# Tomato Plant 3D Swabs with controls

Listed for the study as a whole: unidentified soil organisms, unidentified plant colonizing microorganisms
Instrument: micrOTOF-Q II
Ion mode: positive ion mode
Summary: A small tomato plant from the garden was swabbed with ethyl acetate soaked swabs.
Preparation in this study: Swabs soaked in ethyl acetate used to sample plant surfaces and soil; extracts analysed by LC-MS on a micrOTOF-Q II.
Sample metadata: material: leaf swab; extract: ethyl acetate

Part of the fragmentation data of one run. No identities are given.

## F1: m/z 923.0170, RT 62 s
**dominant [over 30%]** 677.979 / 789.993 / 923.018
**intermediate [10 to 30%]** 321.930 / 341.938 / 433.952 / 454.945 / 545.961 / 565.973 / 657.963 / 790.995
**minor [up to 10%]** 203.967 / 247.944 / 259.937 / 277.926 / 300.945 / 319.939 / 431.942 / 451.954 / 453.945 / 543.958 / 563.976 / 566.961 / 655.968 / 678.983 / 691.451 / 769.993 / 791.991

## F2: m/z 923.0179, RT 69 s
**dominant [over 30%]** 677.975 / 789.993 / 923.015
**intermediate [10 to 30%]** 229.926 / 236.964 / 321.931 / 341.939 / 431.944 / 433.938 / 451.959 / 453.941 / 545.965 / 565.959 / 678.965 / 790.983
**minor [up to 10%]** 247.926 / 256.970 / 432.948 / 454.939 / 474.930 / 543.960 / 563.965 / 566.953 / 657.960 / 675.967 / 769.982 / 872.402 / 920.169

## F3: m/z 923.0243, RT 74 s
**dominant [over 30%]** 321.930 / 433.938 / 453.944 / 565.961 / 677.981 / 678.975 / 789.993
**intermediate [10 to 30%]** 319.934 / 339.926 / 370.975 / 431.954 / 436.937 / 451.961 / 454.931 / 462.974 / 470.950 / 523.944 / 545.957 / 566.939 / 657.971 / 675.976 / 790.989 / 807.992
**minor [up to 10%]** 250.908 / 341.936 / 543.968 / 563.981 / 586.929

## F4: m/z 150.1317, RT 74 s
**dominant [over 30%]** 135.104 / 150.128
**intermediate [10 to 30%]** 134.093
**minor [up to 10%]** 120.082 / 135.945

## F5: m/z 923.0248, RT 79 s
**dominant [over 30%]** 565.951 / 677.967 / 789.984
**intermediate [10 to 30%]** 247.931 / 299.922 / 321.929 / 433.941 / 451.956 / 453.944 / 563.951 / 657.969 / 675.964 / 678.973 / 790.991
**minor [up to 10%]** 250.914 / 319.928 / 320.922 / 330.969 / 341.933 / 342.922 / 348.964 / 362.926 / 431.924 / 454.949 / 543.955 / 545.969 / 566.954 / 655.969

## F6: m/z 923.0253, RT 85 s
**dominant [over 30%]** 321.934 / 433.938 / 545.949 / 565.966 / 677.975 / 789.990
**intermediate [10 to 30%]** 247.933 / 250.917 / 319.931 / 341.933 / 453.943 / 454.929 / 543.966 / 655.972 / 678.976 / 790.986
**minor [up to 10%]** 299.934 / 320.905 / 339.929 / 350.966 / 451.953 / 452.943 / 563.970 / 566.949 / 657.966 / 675.967 / 769.984 / 791.993

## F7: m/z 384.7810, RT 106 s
**dominant [over 30%]** 202.110 / 284.189 / 334.733 / 335.229 / 384.776
**intermediate [10 to 30%]** 123.115 / 184.161 / 193.138 / 203.123 / 234.180 / 246.138 / 285.184 / 302.200 / 314.716 / 324.214 / 335.733
**minor [up to 10%]** 167.163 / 227.144 / 228.125 / 245.145 / 268.921 / 308.846 / 314.382 / 315.243 / 327.222 / 331.218 / 354.235 / 359.249

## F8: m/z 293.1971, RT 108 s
**dominant [over 30%]** 145.050 / 193.140 / 202.110
**intermediate [10 to 30%]** 123.118 / 203.113 / 228.126
**minor [up to 10%]** 128.107 / 162.081 / 184.170 / 194.141 / 204.116 / 206.153 / 229.124 / 242.879 / 284.188

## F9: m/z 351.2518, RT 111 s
**dominant [over 30%]** 193.140 / 202.109 / 284.187 / 302.197 / 334.730
**intermediate [10 to 30%]** 123.116 / 128.110 / 145.052 / 234.179 / 285.183 / 303.203 / 324.218 / 335.229 / 345.233
**minor [up to 10%]** 143.105 / 194.146 / 203.110 / 204.111 / 206.141 / 227.139 / 228.127 / 243.144 / 286.190 / 325.217 / 325.901 / 331.912 / 346.235 / 349.185

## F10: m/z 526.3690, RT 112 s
**dominant [over 30%]** 526.362
**intermediate [10 to 30%]** 334.735 / 375.768 / 385.268
**minor [up to 10%]** 128.108 / 184.170 / 202.116 / 228.162 / 267.880 / 284.189 / 302.202 / 324.217 / 335.231 / 347.734 / 376.281 / 376.765 / 379.853 / 403.232 / 410.009 / 426.302 / 432.882 / 434.783 / 435.791 / 440.835 / 485.286 / 486.296 / 487.317

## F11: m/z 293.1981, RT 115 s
**dominant [over 30%]** 143.096 / 145.051 / 202.110 / 216.124 / 245.152
**intermediate [10 to 30%]** 123.118 / 159.069 / 169.099 / 184.135 / 203.113 / 227.142 / 284.184 / 285.187
**minor [up to 10%]** 126.053 / 144.064 / 146.051 / 156.104 / 162.075 / 165.108 / 166.161 / 170.081 / 171.099 / 217.126 / 228.125 / 242.140 / 243.157 / 246.151 / 250.160

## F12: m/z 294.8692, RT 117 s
**dominant [over 30%]** 143.097 / 145.050 / 159.067 / 202.109 / 216.126
**intermediate [10 to 30%]** 123.119 / 193.141 / 203.114 / 245.153
**minor [up to 10%]** 124.124 / 128.108 / 140.139 / 144.065 / 146.057 / 156.105 / 160.073 / 162.075 / 169.106 / 176.088 / 217.127 / 227.146 / 228.127 / 234.169 / 242.144 / 243.150 / 250.156 / 284.183 / 285.185

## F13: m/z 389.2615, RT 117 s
**dominant [over 30%]** 145.050 / 184.134 / 193.137 / 202.110 / 216.122 / 284.689 / 302.197 / 324.216
**intermediate [10 to 30%]** 123.118 / 143.093 / 245.147 / 284.193 / 284.834 / 285.185 / 311.209 / 334.724 / 335.221 / 345.234 / 385.260
**minor [up to 10%]** 156.104 / 178.121 / 203.115 / 263.164 / 298.196 / 303.889 / 311.338 / 312.847 / 384.741

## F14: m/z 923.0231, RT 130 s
**dominant [over 30%]** 321.930 / 677.973 / 789.989
**intermediate [10 to 30%]** 433.938 / 451.946 / 453.951 / 565.962 / 657.974 / 678.959 / 791.000
**minor [up to 10%]** 166.027 / 229.919 / 250.914 / 297.962 / 299.923 / 319.938 / 329.978 / 331.967 / 340.931 / 342.919 / 350.970 / 361.940 / 454.943 / 543.957 / 545.951 / 563.965 / 566.956 / 675.984

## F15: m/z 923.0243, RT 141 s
**dominant [over 30%]** 321.931 / 565.959 / 677.973 / 789.984
**intermediate [10 to 30%]** 250.916 / 319.935 / 339.936 / 342.922 / 433.939 / 453.940 / 454.934 / 545.953 / 563.959 / 566.955 / 657.961 / 675.984 / 678.969
**minor [up to 10%]** 229.922 / 230.926 / 248.923 / 258.959 / 341.944 / 411.950 / 451.942 / 494.973 / 525.958 / 543.966 / 790.990

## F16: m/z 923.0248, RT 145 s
**dominant [over 30%]** 565.959 / 677.981 / 789.989
**intermediate [10 to 30%]** 321.930 / 341.932 / 431.950 / 433.934 / 453.958 / 545.961 / 563.975 / 566.957 / 657.962 / 675.972 / 678.985 / 790.992
**minor [up to 10%]** 246.921 / 247.936 / 259.937 / 319.941 / 320.910 / 340.925 / 342.915 / 362.926 / 391.942 / 451.955 / 454.928 / 495.966 / 677.256

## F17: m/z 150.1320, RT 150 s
**dominant [over 30%]** 135.105 / 150.130
**intermediate [10 to 30%]** 134.098
**minor [up to 10%]** 132.012 / 136.108

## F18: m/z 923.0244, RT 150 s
**dominant [over 30%]** 677.978 / 789.992
**intermediate [10 to 30%]** 321.934 / 339.948 / 341.940 / 433.958 / 451.953 / 453.949 / 565.963 / 657.975 / 678.979 / 790.981
**minor [up to 10%]** 139.988 / 250.914 / 256.968 / 320.912 / 340.926 / 342.921 / 360.078 / 411.941 / 431.937 / 454.950 / 474.498 / 543.953 / 545.945 / 563.964 / 675.967 / 883.771

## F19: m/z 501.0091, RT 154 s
**dominant [over 30%]** 202.103 / 227.956 / 412.290 / 413.277 / 414.276 / 486.253 / 488.297 / 489.290 / 494.193 / 496.293 / 498.240
**intermediate [10 to 30%]** 197.096 / 443.285 / 471.263

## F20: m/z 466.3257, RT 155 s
**dominant [over 30%]** 337.255 / 412.286
**intermediate [10 to 30%]** 209.135 / 319.243 / 338.257 / 413.288
**minor [up to 10%]** 157.103 / 158.083 / 159.115 / 185.131 / 199.150 / 211.149 / 213.165 / 225.165 / 227.152 / 229.162 / 243.178 / 255.182 / 263.182 / 293.226 / 295.233 / 304.193 / 309.256 / 318.208 / 320.246 / 355.264 / 414.291 / 430.296

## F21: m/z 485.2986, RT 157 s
**dominant [over 30%]** 153.082 / 264.987 / 283.854 / 307.193 / 337.253 / 366.871 / 368.885 / 374.869 / 390.096 / 404.054 / 410.822 / 412.289 / 413.271 / 430.297 / 470.295 / 471.273

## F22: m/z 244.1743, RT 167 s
**dominant [over 30%]** 244.171
**intermediate [10 to 30%]** 159.073
**minor [up to 10%]** 160.077 / 169.077 / 172.078 / 173.083 / 184.083 / 185.086 / 186.086 / 231.977 / 242.154

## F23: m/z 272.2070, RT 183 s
**dominant [over 30%]** 272.203
**intermediate [10 to 30%]** 270.187
**minor [up to 10%]** 158.190 / 159.070 / 160.074 / 168.085 / 172.078 / 173.082 / 184.077 / 185.085 / 186.095 / 270.316

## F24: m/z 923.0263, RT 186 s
**dominant [over 30%]** 545.950 / 565.963 / 677.978 / 789.992
**intermediate [10 to 30%]** 247.932 / 319.933 / 321.928 / 341.927 / 433.945 / 453.948 / 454.946 / 523.948 / 543.961 / 563.978 / 566.957 / 635.979 / 657.969 / 678.976 / 790.997 / 808.002
**minor [up to 10%]** 229.933 / 247.009 / 339.939 / 443.987 / 473.962 / 655.976 / 896.764 / 903.017

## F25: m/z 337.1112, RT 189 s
**dominant [over 30%]** 295.912 / 317.156 / 335.159
**intermediate [10 to 30%]** 283.266

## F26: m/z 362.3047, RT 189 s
**dominant [over 30%]** 283.266 / 302.199 / 335.155 / 340.321
**intermediate [10 to 30%]** 123.118 / 284.272 / 301.181 / 303.194 / 317.142 / 336.147 / 341.322 / 353.169
**minor [up to 10%]** 124.122 / 125.097 / 128.109 / 184.140 / 197.021 / 202.108 / 277.118 / 281.149 / 283.723 / 299.147 / 300.286 / 302.993 / 309.165 / 311.294 / 354.174 / 355.165

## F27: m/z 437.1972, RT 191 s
**dominant [over 30%]** 317.145 / 335.153 / 353.165 / 437.198
**intermediate [10 to 30%]** 297.103 / 336.156 / 340.317 / 354.164
**minor [up to 10%]** 193.144 / 246.132 / 256.149 / 261.078 / 279.090 / 280.098 / 283.274 / 289.009 / 307.030 / 313.239 / 321.114 / 325.165 / 326.661 / 327.180 / 337.138 / 368.355 / 393.099 / 409.216 / 435.257

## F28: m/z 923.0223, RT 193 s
**dominant [over 30%]** 677.973 / 789.986 / 923.009
**intermediate [10 to 30%]** 250.904 / 268.919 / 299.918 / 321.930 / 339.946 / 453.939 / 454.924 / 526.944 / 545.951 / 563.961 / 565.957 / 566.959 / 657.951 / 678.968 / 790.988
**minor [up to 10%]** 238.955 / 264.946 / 341.935 / 431.945 / 437.181 / 525.935 / 541.129 / 655.974 / 675.978 / 896.364

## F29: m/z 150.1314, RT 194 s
**dominant [over 30%]** 135.104 / 150.129
**minor [up to 10%]** 120.079 / 134.096 / 136.110 / 148.120

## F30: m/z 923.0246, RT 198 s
**dominant [over 30%]** 321.933 / 565.965 / 677.983 / 789.989
**intermediate [10 to 30%]** 250.912 / 319.935 / 339.941 / 341.939 / 431.940 / 433.952 / 453.946 / 545.956 / 566.958 / 657.975 / 675.987 / 678.991 / 791.000
**minor [up to 10%]** 229.933 / 265.953 / 298.901 / 299.924 / 342.911 / 346.955 / 451.962 / 454.926 / 474.930 / 769.989 / 777.974

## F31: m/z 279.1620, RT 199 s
**dominant [over 30%]** 224.130
**intermediate [10 to 30%]** 150.097 / 167.087 / 179.082 / 195.085 / 209.114 / 223.080 / 245.299
**minor [up to 10%]** 120.049 / 151.102 / 166.079 / 225.136

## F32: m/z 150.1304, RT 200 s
**dominant [over 30%]** 135.105 / 150.130
**intermediate [10 to 30%]** 134.096
**minor [up to 10%]** 120.082 / 136.113

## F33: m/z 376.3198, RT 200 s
**dominant [over 30%]** 302.199 / 311.298 / 312.297 / 368.353 / 369.352
**intermediate [10 to 30%]** 202.111 / 324.221
**minor [up to 10%]** 123.118 / 140.144 / 166.164 / 184.158 / 272.963 / 283.264 / 284.142 / 284.262 / 303.193 / 312.909 / 313.307 / 326.276 / 331.208

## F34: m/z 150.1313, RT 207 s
**dominant [over 30%]** 135.106 / 150.131
**minor [up to 10%]** 134.098 / 136.106

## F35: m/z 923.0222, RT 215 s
**dominant [over 30%]** 321.934 / 565.964 / 677.968 / 789.985 / 923.012
**intermediate [10 to 30%]** 229.931 / 341.938 / 451.952 / 453.949 / 454.940 / 477.658 / 523.955 / 543.952 / 545.952 / 563.953 / 566.945 / 671.381 / 675.984 / 678.980 / 790.977 / 874.233
**minor [up to 10%]** 299.927 / 330.971 / 339.945 / 433.937 / 655.979 / 676.982 / 769.984

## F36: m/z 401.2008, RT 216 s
**dominant [over 30%]** 401.196
**intermediate [10 to 30%]** 266.983
**minor [up to 10%]** 149.131 / 176.956 / 194.969 / 212.970 / 230.006 / 231.998 / 248.977 / 249.980 / 285.000 / 311.297 / 398.296 / 399.311

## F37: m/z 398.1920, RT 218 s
**dominant [over 30%]** 120.998 / 296.033 / 311.289 / 363.147

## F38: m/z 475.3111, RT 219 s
**dominant [over 30%]** 473.346 / 475.310
**minor [up to 10%]** 178.122 / 284.178 / 293.174 / 355.186 / 359.151 / 365.739 / 433.192 / 444.324 / 472.309

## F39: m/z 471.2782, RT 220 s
**dominant [over 30%]** 311.297 / 312.298 / 368.352 / 369.358 / 468.442 / 469.443
**intermediate [10 to 30%]** 328.326
**minor [up to 10%]** 313.304 / 329.324 / 370.364 / 394.363 / 443.320

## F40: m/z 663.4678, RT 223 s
**dominant [over 30%]** 663.463
**minor [up to 10%]** 311.253 / 376.248

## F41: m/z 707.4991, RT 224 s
**dominant [over 30%]** 707.493
**minor [up to 10%]** 340.309 / 355.274 / 417.009

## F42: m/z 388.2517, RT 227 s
**dominant [over 30%]** 388.247
**intermediate [10 to 30%]** 276.128 / 328.224
**minor [up to 10%]** 148.112 / 176.108 / 194.119 / 277.131 / 316.692 / 386.298 / 386.357

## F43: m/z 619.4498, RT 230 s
**dominant [over 30%]** 302.217 / 343.193 / 433.160 / 617.436

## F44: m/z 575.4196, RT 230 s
**dominant [over 30%]** 575.412
**intermediate [10 to 30%]** 573.358
**minor [up to 10%]** 212.139 / 293.151 / 302.214 / 386.040 / 388.235 / 518.294 / 545.764

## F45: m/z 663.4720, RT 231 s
**dominant [over 30%]** 302.214 / 307.197 / 365.700 / 372.319 / 385.178 / 388.246 / 542.340
**intermediate [10 to 30%]** 380.184 / 383.227

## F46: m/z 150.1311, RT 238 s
**dominant [over 30%]** 135.105 / 150.129
**intermediate [10 to 30%]** 134.098
**minor [up to 10%]** 120.084 / 136.106 / 138.096

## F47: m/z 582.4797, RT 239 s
**dominant [over 30%]** 311.293 / 368.353
**intermediate [10 to 30%]** 369.356 / 582.474
**minor [up to 10%]** 312.298 / 328.322 / 370.351 / 394.368 / 450.428

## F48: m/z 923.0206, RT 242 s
**dominant [over 30%]** 321.934 / 677.979 / 789.992 / 923.007
**intermediate [10 to 30%]** 236.960 / 238.955 / 248.914 / 250.922 / 319.930 / 339.941 / 341.939 / 381.271 / 413.935 / 431.941 / 433.935 / 543.956 / 545.959 / 565.971 / 566.967 / 635.971 / 655.972 / 657.973 / 675.984 / 678.973 / 790.987 / 808.008
**minor [up to 10%]** 454.937 / 563.970

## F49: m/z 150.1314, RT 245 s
**dominant [over 30%]** 135.106 / 150.130
**minor [up to 10%]** 120.083 / 121.080 / 134.098 / 136.111

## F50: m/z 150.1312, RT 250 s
**dominant [over 30%]** 135.105 / 150.129
**minor [up to 10%]** 120.079 / 134.097 / 136.109

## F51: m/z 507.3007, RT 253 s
**dominant [over 30%]** 504.328 / 505.327
**intermediate [10 to 30%]** 197.083 / 392.205 / 444.307 / 445.315 / 507.296
**minor [up to 10%]** 151.072 / 179.067 / 253.143 / 332.194 / 335.147 / 395.154 / 447.270 / 448.259 / 483.469
